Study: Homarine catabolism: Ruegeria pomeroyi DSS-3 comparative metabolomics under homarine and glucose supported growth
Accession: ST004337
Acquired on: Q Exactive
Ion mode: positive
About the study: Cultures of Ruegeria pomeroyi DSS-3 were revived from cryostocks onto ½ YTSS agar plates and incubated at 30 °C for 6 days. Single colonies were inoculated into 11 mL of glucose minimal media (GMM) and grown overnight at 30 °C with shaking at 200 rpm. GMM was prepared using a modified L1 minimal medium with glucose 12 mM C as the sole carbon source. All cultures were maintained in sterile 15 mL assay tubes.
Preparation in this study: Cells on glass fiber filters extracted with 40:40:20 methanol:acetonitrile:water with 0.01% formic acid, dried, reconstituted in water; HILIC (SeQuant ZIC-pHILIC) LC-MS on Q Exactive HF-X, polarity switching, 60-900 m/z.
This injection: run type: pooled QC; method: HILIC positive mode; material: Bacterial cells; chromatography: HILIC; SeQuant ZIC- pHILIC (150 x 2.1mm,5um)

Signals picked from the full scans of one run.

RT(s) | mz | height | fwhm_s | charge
88 | 296.1855 | 2.3e4 | 3 | -
88 | 237.1483 | 3.2e4 | 7 | -
88 | 309.2464 | 2.5e4 | 2 | -
89 | 406.2072 | 3.7e4 | 12 | -
89 | 352.2687 | 3.2e4 | 4 | -
89 | 283.1903 | 3.1e4 | 4 | -
89 | 418.2601 | 2.9e4 | 1 | -
89 | 245.1534 | 2.3e4 | 5 | -
89 | 386.3011 | 5.3e4 | 13 | -
89 | 223.1690 | 4.6e4 | 16 | -
89 | 374.2327 | 2.8e4 | 2 | -
89 | 257.1533 | 4.8e4 | 16 | -
89 | 123.0554 | 2.7e4 | 5 | -
89 | 336.1647 | 1.4e5 | 18 | -
89 | 137.1154 | 5.0e4 | 11 | -
89 | 279.1587 | 4.8e4 | 18 | -
89 | 283.1690 | 4.3e4 | 15 | -
89 | 597.3302 | 3.3e4 | 1 | -
89 | 255.1952 | 3.2e4 | 10 | -
89 | 219.1741 | 2.7e4 | 1 | -
89 | 404.2439 | 2.5e4 | 4 | -
90 | 82.0531 | 3.9e4 | 11 | -
90 | 474.3269 | 3.4e4 | 15 | -
90 | 249.1483 | 3.3e4 | 5 | -
90 | 310.2012 | 2.8e4 | 5 | -
90 | 492.3233 | 3.6e4 | 10 | -
90 | 306.2056 | 3.2e4 | 2 | -
90 | 307.2109 | 9.3e4 | 13 | -
90 | 299.1639 | 5.7e4 | 16 | -
90 | 271.1689 | 5.5e4 | 15 | -
90 | 258.2061 | 4.2e4 | 15 | -
90 | 219.1378 | 3.7e4 | 16 | -
90 | 171.1378 | 3.3e4 | 14 | -
90 | 343.2953 | 2.6e4 | 4 | -
90 | 414.3054 | 4.3e4 | 19 | -
90 | 253.1795 | 3.9e4 | 18 | -
90 | 486.3637 | 3.8e4 | 9 | -
90 | 482.3321 | 3.4e4 | 2 | -
90 | 376.2476 | 3.2e4 | 3 | -
90 | 352.2467 | 3.0e4 | 1 | -
90 | 422.2386 | 2.5e4 | 2 | -
90 | 401.2940 | 2.5e4 | 2 | -
90 | 138.0661 | 2.4e4 | 3 | -
91 | 228.1493 | 1.2e5 | 14 | -
91 | 190.0497 | 7.4e4 | 15 | -
91 | 287.1636 | 5.9e4 | 15 | -
91 | 105.0450 | 4.8e4 | 28 | -
91 | 570.2764 | 4.4e4 | 8 | -
91 | 366.2273 | 4.2e4 | 21 | -
91 | 424.2171 | 3.2e4 | 10 | -
91 | 420.2372 | 2.8e4 | 5 | -
91 | 290.2685 | 2.7e4 | 4 | -
91 | 259.1327 | 2.7e4 | 2 | -
91 | 530.2796 | 1.4e5 | 17 | -
91 | 398.2745 | 1.4e5 | 17 | -
91 | 285.1482 | 6.1e4 | 18 | -
91 | 346.2012 | 5.5e4 | 15 | -
91 | 379.2076 | 4.4e4 | 7 | -
91 | 366.2125 | 4.3e4 | 11 | -
91 | 309.2466 | 3.5e4 | 1 | -
91 | 307.1744 | 3.4e4 | 7 | -
91 | 452.2647 | 3.3e4 | 9 | -
91 | 279.1953 | 3.2e4 | 5 | -
91 | 301.1430 | 3.1e4 | 3 | -
91 | 304.1901 | 3.0e4 | 4 | -
91 | 226.1588 | 2.9e4 | 4 | -
91 | 297.1479 | 2.8e4 | 6 | -
91 | 528.2637 | 2.2e4 | 2 | -
91 | 177.0545 | 1.2e5 | 17 | -
91 | 352.1963 | 1.1e5 | 21 | -
91 | 291.1435 | 6.9e4 | 12 | -
91 | 340.1856 | 5.2e4 | 9 | -
91 | 370.2796 | 4.7e4 | 15 | -
91 | 444.3159 | 4.3e4 | 19 | -
91 | 241.1796 | 4.2e4 | 19 | -
91 | 273.1845 | 3.7e4 | 16 | -
91 | 360.1806 | 3.5e4 | 6 | -
91 | 229.1989 | 2.4e4 | 2 | -
91 | 304.1467 | 7.6e4 | 14 | -
92 | 293.1380 | 1.3e5 | 18 | -
92 | 195.1378 | 8.8e4 | 13 | -
92 | 91.0547 | 4.4e4 | 13 | -
92 | 312.2167 | 3.2e4 | 2 | -
92 | 88.0510 | 2.9e4 | 1 | -
92 | 192.1745 | 2.8e4 | 3 | -
92 | 399.2772 | 2.6e4 | 4 | -
92 | 400.2899 | 9.7e4 | 15 | -
92 | 458.3324 | 7.7e4 | 16 | -
92 | 336.2015 | 7.3e4 | 14 | -
92 | 300.2167 | 5.3e4 | 12 | -
92 | 159.0651 | 4.0e4 | 9 | -
92 | 227.2003 | 3.9e4 | 10 | -
92 | 382.2428 | 3.8e4 | 10 | -
92 | 356.2637 | 3.5e4 | 16 | -
92 | 310.1644 | 3.4e4 | 6 | -
92 | 286.2010 | 2.7e4 | 8 | -
92 | 286.2372 | 2.4e4 | 4 | -
92 | 163.0752 | 9.7e4 | 14 | -
92 | 354.2122 | 6.1e4 | 15 | -
92 | 95.0859 | 4.9e4 | 30 | -
92 | 273.1482 | 3.6e4 | 12 | -
92 | 233.1745 | 3.5e4 | 3 | -
92 | 221.1536 | 3.4e4 | 9 | -
92 | 284.1854 | 3.3e4 | 6 | -
92 | 219.1741 | 2.9e4 | 3 | -
92 | 326.2426 | 2.8e4 | 5 | -
92 | 496.2932 | 2.7e4 | 3 | -
92 | 306.1698 | 2.6e4 | 3 | -
92 | 376.1971 | 2.5e4 | 1 | -
92 | 310.2216 | 1.1e5 | 14 | -
92 | 382.2073 | 7.7e4 | 12 | -
92 | 378.2120 | 5.5e4 | 13 | -
92 | 230.2113 | 4.6e4 | 11 | -
92 | 191.1640 | 4.5e4 | 7 | -
92 | 442.2279 | 4.4e4 | 18 | -
92 | 246.1698 | 4.3e4 | 9 | -
92 | 269.2108 | 3.2e4 | 3 | -
92 | 356.1913 | 3.0e4 | 15 | -
92 | 233.1533 | 2.4e4 | 2 | -
93 | 223.0962 | 1.3e5 | 16 | -
93 | 289.2005 | 8.3e4 | 14 | -
93 | 360.2377 | 5.2e4 | 11 | -
93 | 398.2384 | 4.4e4 | 10 | -
93 | 261.1483 | 2.6e4 | 4 | -
93 | 195.1224 | 2.3e4 | 2 | -
93 | 123.0806 | 6.5e4 | 17 | -
93 | 332.1860 | 6.2e4 | 12 | -
93 | 452.2120 | 5.7e4 | 11 | -
93 | 235.1690 | 3.7e4 | 15 | -
93 | 205.1222 | 3.5e4 | 11 | -
93 | 192.1382 | 3.3e4 | 17 | -
93 | 333.2054 | 2.9e4 | 2 | -
93 | 185.1172 | 2.8e4 | 2 | -
93 | 232.1191 | 2.4e4 | 4 | -
93 | 119.0686 | 3.4e4 | 92 | -
93 | 199.1326 | 3.1e4 | 2 | -
93 | 412.1813 | 2.9e4 | 3 | -
93 | 288.2894 | 2.6e4 | 17 | -
93 | 428.2852 | 4.3e4 | 19 | -
93 | 98.9845 | 3.5e4 | 15 | -
93 | 199.1691 | 3.0e4 | 5 | -
93 | 303.1588 | 2.9e4 | 7 | -
93 | 536.1646 | 2.2e4 | 1 | -
94 | 121.1013 | 4.9e4 | 15 | -
94 | 119.0857 | 3.3e4 | 11 | -
94 | 263.1274 | 3.2e4 | 5 | -
94 | 85.0653 | 3.1e4 | 2 | -
94 | 126.1026 | 2.6e4 | 2 | -
94 | 354.2483 | 1.2e5 | 22 | -
94 | 346.2219 | 8.0e4 | 14 | -
94 | 307.1867 | 3.9e4 | 8 | -
94 | 468.2429 | 3.7e4 | 8 | -
94 | 239.1639 | 3.4e4 | 7 | -
94 | 532.2955 | 3.1e4 | 1 | -
94 | 454.2275 | 3.1e4 | 4 | -
94 | 176.1392 | 3.0e4 | 2 | -
94 | 306.2057 | 2.9e4 | 3 | -
94 | 327.1588 | 2.8e4 | 4 | -
94 | 473.2643 | 2.7e4 | 2 | -
94 | 488.3422 | 2.7e4 | 1 | -
94 | 179.1065 | 2.3e4 | 2 | -
94 | 376.2132 | 5.2e4 | 12 | -
94 | 237.1847 | 4.6e4 | 12 | -
94 | 362.1803 | 3.1e4 | 7 | -
94 | 213.1482 | 6.0e4 | 12 | -
94 | 91.0547 | 5.9e4 | 24 | -
94 | 231.1589 | 5.2e4 | 9 | -
94 | 197.1535 | 2.9e4 | 11 | -
94 | 412.2541 | 2.5e4 | 2 | -
94 | 343.1149 | 2.3e4 | 1 | -
94 | 149.1324 | 2.1e4 | 3 | -
95 | 229.1068 | 1.3e5 | 15 | -
95 | 396.2229 | 8.4e4 | 16 | -
95 | 305.1591 | 6.9e4 | 10 | -
95 | 211.1691 | 4.3e4 | 17 | -
95 | 249.1847 | 4.1e4 | 17 | -
95 | 313.1432 | 4.0e4 | 22 | -
95 | 231.1783 | 3.5e4 | 13 | -
95 | 208.1694 | 2.4e4 | 2 | -
95 | 296.1699 | 2.3e4 | 2 | -
95 | 229.1431 | 2.3e4 | 2 | -
95 | 158.1538 | 1.1e5 | 14 | -
95 | 351.2197 | 3.7e4 | 10 | -
95 | 318.1545 | 3.6e4 | 13 | -
95 | 129.0658 | 3.2e4 | 6 | -
95 | 486.2528 | 2.8e4 | 2 | -
95 | 231.1224 | 2.4e4 | 2 | -
95 | 327.1411 | 1.3e5 | 11 | -
95 | 310.2303 | 7.9e4 | 10 | -
95 | 363.2122 | 7.7e4 | 11 | -
95 | 239.1280 | 6.6e4 | 12 | -
95 | 224.1854 | 5.1e4 | 9 | -
95 | 327.2565 | 5.0e4 | 10 | -
95 | 213.1119 | 3.7e4 | 8 | -
95 | 89.0350 | 3.3e4 | 38 | -
95 | 216.1592 | 3.1e4 | 8 | -
95 | 155.0701 | 2.8e4 | 1 | -
95 | 95.0496 | 2.5e4 | 3 | -
95 | 412.2178 | 2.1e4 | 3 | -
95 | 181.1221 | 5.4e4 | 12 | -
95 | 460.3105 | 4.0e4 | 21 | -
95 | 117.0912 | 2.7e4 | 4 | -
96 | 234.1334 | 5.8e4 | 11 | -
96 | 202.1436 | 3.9e4 | 12 | -
96 | 153.0909 | 3.8e4 | 12 | -
96 | 241.1068 | 3.5e4 | 12 | -
96 | 346.1855 | 3.0e4 | 6 | -
96 | 137.0960 | 2.9e4 | 8 | -
96 | 151.0964 | 2.7e4 | 4 | -
96 | 276.1440 | 8.0e4 | 11 | -
96 | 288.1518 | 7.6e4 | 11 | -
96 | 109.1014 | 5.2e4 | 27 | -
96 | 221.1537 | 3.0e4 | 5 | -
96 | 139.1116 | 2.9e4 | 15 | -
96 | 136.0215 | 2.9e4 | 5 | -
96 | 280.1750 | 2.8e4 | 4 | -
96 | 290.2686 | 2.6e4 | 3 | -
97 | 294.1908 | 1.1e5 | 10 | -
97 | 323.1889 | 8.1e4 | 9 | -
97 | 98.0716 | 7.5e4 | 1 | -
97 | 266.1957 | 6.7e4 | 11 | -
97 | 211.1327 | 5.6e4 | 10 | -
97 | 414.2690 | 3.8e4 | 16 | -
97 | 273.1482 | 3.3e4 | 8 | -
97 | 396.1860 | 3.1e4 | 2 | -
97 | 315.0834 | 2.8e4 | 3 | -
97 | 214.1435 | 2.8e4 | 1 | -
97 | 191.0912 | 2.4e4 | 2 | -
97 | 299.1097 | 1.4e5 | 7 | -
97 | 277.1279 | 1.4e5 | 7 | -
97 | 101.0601 | 6.5e4 | 12 | -
97 | 259.1173 | 6.4e4 | 11 | -
97 | 310.1855 | 5.4e4 | 12 | -
97 | 259.1472 | 4.7e4 | 9 | -
97 | 264.1803 | 4.5e4 | 13 | -
97 | 111.0807 | 4.5e4 | 14 | -
97 | 430.3005 | 4.1e4 | 15 | -
97 | 109.0650 | 2.9e4 | 11 | -
97 | 85.0653 | 2.6e4 | 2 | -
97 | 271.1154 | 2.3e4 | 3 | -
97 | 88.1126 | 2.1e4 | 2 | -
97 | 394.2212 | 2.0e4 | 1 | -
97 | 97.0652 | 5.6e4 | 18 | -
97 | 227.1638 | 4.7e4 | 15 | -
97 | 107.0858 | 4.4e4 | 33 | -
97 | 386.2744 | 4.1e4 | 12 | -
97 | 245.1940 | 3.6e4 | 10 | -
97 | 490.3215 | 3.5e4 | 12 | -
97 | 406.2067 | 3.1e4 | 5 | -
97 | 133.1012 | 3.0e4 | 17 | -
97 | 222.1430 | 1.2e5 | 14 | -
97 | 207.1589 | 7.6e4 | 10 | -
97 | 268.1647 | 5.7e4 | 10 | -
97 | 274.1646 | 5.3e4 | 12 | -
97 | 370.2434 | 4.8e4 | 16 | -
97 | 185.1171 | 3.5e4 | 10 | -
97 | 233.1745 | 3.3e4 | 8 | -
97 | 440.2119 | 3.0e4 | 4 | -
97 | 225.1959 | 2.9e4 | 12 | -
97 | 198.1277 | 2.8e4 | 1 | -
97 | 471.2623 | 2.8e4 | 3 | -
97 | 237.1482 | 2.6e4 | 7 | -
97 | 416.2847 | 4.8e4 | 8 | -
97 | 242.1749 | 4.3e4 | 12 | -
97 | 252.1885 | 4.2e4 | 10 | -
97 | 368.1912 | 3.3e4 | 9 | -
97 | 125.0962 | 3.2e4 | 12 | -
97 | 183.1378 | 3.0e4 | 2 | -
97 | 193.1222 | 2.9e4 | 5 | -
97 | 227.2003 | 2.6e4 | 1 | -
98 | 295.1579 | 4.4e4 | 7 | -
98 | 289.1765 | 3.7e4 | 3 | -
98 | 172.1694 | 3.7e4 | 12 | -
98 | 348.1648 | 2.9e4 | 11 | -
99 | 115.0755 | 9.4e4 | 18 | -
99 | 100.0478 | 8.4e4 | 19 | -
99 | 312.1650 | 7.3e4 | 11 | -
99 | 173.0808 | 4.8e4 | 10 | -
99 | 225.1483 | 4.5e4 | 11 | -
99 | 372.2587 | 4.1e4 | 12 | -
99 | 461.2781 | 3.4e4 | 15 | -
99 | 105.0338 | 3.3e4 | 10 | -
99 | 259.1332 | 3.2e4 | 2 | -
99 | 270.3152 | 2.4e4 | 3 | -
99 | 226.1799 | 1.4e5 | 8 | -
99 | 322.1493 | 1.2e5 | 9 | -
99 | 222.1335 | 6.9e4 | 9 | -
99 | 416.2487 | 5.4e4 | 10 | -
99 | 304.1751 | 4.3e4 | 8 | -
99 | 229.0865 | 3.6e4 | 7 | -
99 | 250.1286 | 3.6e4 | 13 | -
99 | 169.0858 | 3.1e4 | 11 | -
99 | 208.1695 | 2.7e4 | 18 | -
99 | 360.2376 | 2.6e4 | 3 | -
99 | 296.1701 | 2.4e4 | 1 | -
99 | 211.0963 | 9.8e4 | 11 | -
99 | 342.2483 | 8.9e4 | 10 | -
99 | 394.2076 | 4.4e4 | 16 | -
99 | 87.0446 | 3.8e4 | 10 | -
99 | 188.1280 | 3.5e4 | 9 | -
99 | 268.1390 | 3.4e4 | 2 | -
99 | 564.3585 | 3.0e4 | 12 | -
99 | 263.1275 | 2.9e4 | 3 | -
99 | 415.2109 | 2.8e4 | 6 | -
99 | 472.3117 | 2.6e4 | 2 | -
99 | 484.2384 | 2.6e4 | 11 | -
99 | 126.1027 | 2.5e4 | 4 | -
99 | 62.0608 | 9.1e4 | 141 | -
99 | 296.2064 | 8.8e4 | 14 | -
99 | 209.1534 | 5.4e4 | 16 | -
99 | 214.1800 | 4.9e4 | 13 | -
99 | 171.1014 | 3.5e4 | 11 | -
99 | 133.0859 | 3.5e4 | 9 | -
99 | 313.1429 | 3.2e4 | 8 | -
99 | 400.2540 | 3.2e4 | 13 | -
99 | 115.0916 | 3.0e4 | 5 | -
99 | 309.2464 | 3.0e4 | 2 | -
99 | 247.1651 | 2.9e4 | 1 | -
99 | 143.0861 | 2.9e4 | 6 | -
99 | 95.0495 | 2.9e4 | 8 | -
99 | 286.2010 | 2.8e4 | 11 | -
99 | 191.1640 | 2.6e4 | 4 | -
99 | 88.0510 | 2.3e4 | 3 | -
99 | 199.1803 | 1.3e5 | 15 | -
99 | 217.1068 | 1.2e5 | 11 | -
99 | 370.2069 | 1.2e5 | 10 | -
99 | 169.1222 | 4.9e4 | 17 | -
99 | 428.2120 | 4.7e4 | 14 | -
99 | 356.2274 | 3.7e4 | 14 | -
99 | 304.1385 | 3.6e4 | 12 | -
99 | 257.1535 | 3.1e4 | 4 | -
99 | 315.1953 | 2.6e4 | 5 | -
99 | 346.1858 | 2.6e4 | 9 | -
99 | 237.1847 | 2.5e4 | 3 | -
100 | 180.1592 | 1.3e5 | 9 | -
100 | 398.2018 | 6.3e4 | 15 | -
100 | 328.2327 | 3.1e4 | 11 | -
100 | 183.1379 | 2.7e4 | 2 | -
100 | 442.3006 | 2.1e4 | 2 | -
100 | 205.1069 | 9.6e4 | 12 | -
100 | 107.0705 | 5.7e4 | 10 | -
100 | 191.1276 | 4.6e4 | 11 | -
100 | 412.2175 | 3.0e4 | 4 | -
100 | 284.1855 | 2.6e4 | 2 | -
100 | 207.1379 | 2.5e4 | 2 | -
100 | 295.2105 | 2.4e4 | 2 | -
100 | 280.1389 | 6.3e4 | 10 | -
100 | 254.1595 | 5.8e4 | 8 | -
100 | 350.1808 | 4.7e4 | 18 | -
100 | 162.1043 | 3.0e4 | 11 | -
100 | 268.2117 | 2.9e4 | 4 | -
100 | 149.0960 | 2.9e4 | 2 | -
100 | 380.2276 | 2.3e4 | 5 | -
100 | 396.1862 | 2.3e4 | 2 | -
100 | 310.1645 | 2.3e4 | 4 | -
100 | 198.1277 | 2.1e4 | 2 | -
100 | 170.1538 | 6.3e4 | 12 | -
100 | 164.1362 | 4.3e4 | 11 | -
100 | 317.1228 | 3.2e4 | 8 | -
100 | 89.0602 | 3.1e4 | 14 | -
100 | 261.1484 | 2.6e4 | 1 | -
101 | 282.1908 | 8.7e4 | 12 | -
101 | 520.3329 | 5.9e4 | 13 | -
101 | 161.0960 | 4.5e4 | 57 | -
101 | 221.1491 | 3.7e4 | 11 | -
101 | 226.1589 | 3.6e4 | 23 | -
101 | 340.1966 | 3.5e4 | 14 | -
101 | 233.1018 | 3.4e4 | 8 | -
101 | 214.1435 | 3.1e4 | 9 | -
101 | 573.2513 | 2.8e4 | 2 | -
101 | 260.1855 | 2.7e4 | 15 | -
101 | 246.1698 | 2.6e4 | 9 | -
101 | 341.2362 | 2.5e4 | 1 | -
101 | 149.0596 | 9.5e4 | 10 | -
101 | 144.1382 | 6.3e4 | 12 | -
101 | 372.2226 | 5.8e4 | 10 | -
101 | 604.2439 | 4.2e4 | 9 | -
101 | 105.0701 | 3.2e4 | 19 | -
101 | 103.0869 | 2.9e4 | 4 | -
101 | 199.1692 | 2.8e4 | 15 | -
101 | 126.0662 | 2.0e4 | 3 | -
101 | 164.1069 | 3.0e4 | 13 | -
101 | 85.0653 | 2.8e4 | 2 | -
101 | 384.1860 | 2.6e4 | 3 | -
101 | 357.1154 | 2.5e4 | 4 | -
101 | 138.0661 | 2.3e4 | 4 | -
101 | 123.1169 | 5.9e4 | 17 | -
101 | 237.1330 | 5.2e4 | 7 | -
101 | 113.0599 | 2.8e4 | 11 | -
102 | 182.1539 | 3.8e4 | 16 | -
102 | 290.2686 | 3.6e4 | 23 | -
102 | 139.1229 | 2.9e4 | 37 | -
102 | 184.1331 | 2.6e4 | 13 | -
102 | 199.1327 | 1.8e4 | 2 | -
102 | 198.1851 | 8.4e4 | 19 | -
102 | 269.0995 | 2.5e4 | 7 | -
102 | 168.1382 | 2.4e4 | 11 | -
102 | 317.1593 | 2.1e4 | 2 | -
102 | 292.1751 | 1.9e4 | 4 | -
102 | 177.1120 | 3.1e4 | 9 | -
